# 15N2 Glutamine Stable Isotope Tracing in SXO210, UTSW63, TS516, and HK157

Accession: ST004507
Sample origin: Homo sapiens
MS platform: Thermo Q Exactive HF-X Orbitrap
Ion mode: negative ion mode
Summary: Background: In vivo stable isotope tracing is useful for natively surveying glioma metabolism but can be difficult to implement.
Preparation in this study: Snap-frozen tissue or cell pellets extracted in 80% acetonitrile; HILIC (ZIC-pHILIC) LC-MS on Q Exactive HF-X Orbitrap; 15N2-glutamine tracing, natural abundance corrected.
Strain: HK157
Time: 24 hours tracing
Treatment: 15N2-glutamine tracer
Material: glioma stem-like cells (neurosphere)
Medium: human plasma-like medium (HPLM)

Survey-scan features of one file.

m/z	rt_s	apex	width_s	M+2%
244.014	497	4.2e4	7	-
155.037	497	3.9e4	64	-
77.641	497	3.9e4	14	-
184.002	498	4.5e5	9	-
250.031	498	3.0e5	10	-
164.010	498	3.0e5	10	-
281.979	498	1.2e5	9	-
249.023	498	9.2e4	8	-
157.062	498	7.5e4	11	-
96.009	498	6.9e4	17	-
227.984	498	6.1e4	10	-
119.032	498	5.0e4	30	-
212.075	498	5.0e4	13	-
241.218	498	3.9e4	31	-
126.017	499	3.4e5	403	-
266.005	499	3.0e5	10	-
241.961	499	1.7e5	10	-
219.062	499	8.3e4	7	-
165.059	499	8.0e4	22	-
301.066	500	6.8e5	6	-
334.126	500	2.9e5	10	-
112.999	500	1.9e5	373	-
323.048	500	1.4e5	6	-
317.039	500	1.0e5	6	-
116.072	500	5.4e4	10	-
160.062	502	3.4e5	7	-
361.003	502	1.9e5	5	-
345.030	502	1.4e5	5	-
339.022	502	1.2e5	6	-
136.943	502	8.3e4	21	-
376.977	502	8.0e4	5	-
176.010	503	1.1e5	29	-
168.986	503	1.0e5	12	-
168.994	503	9.1e4	33	-
229.942	503	7.1e4	7	-
146.988	503	3.7e4	15	-
346.988	504	5.2e5	6	-
303.024	504	4.3e5	6	-
309.032	504	3.7e5	6	-
331.014	504	3.4e5	6	-
189.989	504	3.1e5	8	-
217.008	504	2.0e5	8	-
362.962	504	1.9e5	6	-
227.945	504	1.6e5	8	-
236.004	504	1.3e5	6	-
71.014	504	1.1e5	8	-
267.963	504	9.5e4	7	-
191.986	504	8.9e4	8	-
291.982	504	7.5e4	7	-
213.968	504	7.1e4	8	-
340.980	504	6.6e4	5	-
243.919	504	5.5e4	6	-
521.035	504	4.4e4	6	-
321.028	504	3.7e4	17	-
132.059	505	8.3e5	8	-
115.004	505	7.8e5	8	-
114.020	505	4.1e5	9	-
132.027	505	3.6e5	7	-
236.015	505	3.4e5	8	-
169.986	505	3.2e5	8	-
251.989	505	3.2e5	7	-
132.033	505	3.1e5	7	-
429.059	505	3.0e5	7	-
325.006	505	2.6e5	6	-
133.027	505	1.9e5	8	-
211.971	505	1.6e5	7	-
132.021	505	1.5e5	5	-
214.033	505	1.3e5	8	-
506.032	505	1.1e5	7	-
428.027	505	8.5e4	9	-
122.022	505	7.1e4	285	-
276.008	505	6.5e4	7	-
230.007	505	4.5e4	7	-
267.027	505	4.0e4	15	-
194.906	506	2.4e5	29	-
220.000	506	1.1e5	30	-
484.050	506	8.7e4	6	-
384.985	506	8.1e4	86	-
129.092	506	8.0e4	50	-
305.996	506	7.5e4	10	-
383.973	506	7.2e4	8	-
175.061	506	6.7e4	18	-
205.963	506	5.7e4	7	-
528.014	506	5.6e4	6	-
333.993	506	5.4e4	6	-
500.024	506	4.6e4	7	-
236.078	506	4.5e4	7	-
103.040	506	4.5e4	26	-
276.064	506	3.9e4	8	-
132.034	507	2.0e5	9	-
522.006	507	1.0e5	7	-
195.906	507	3.8e4	15	-
132.041	507	3.8e4	7	-
291.084	509	2.7e5	11	-
272.883	509	7.2e4	14	-
333.024	509	7.0e4	12	-
254.961	509	5.9e4	9	-
238.911	509	5.2e4	8	-
229.083	509	5.0e4	9	-
356.899	509	3.8e4	23	-
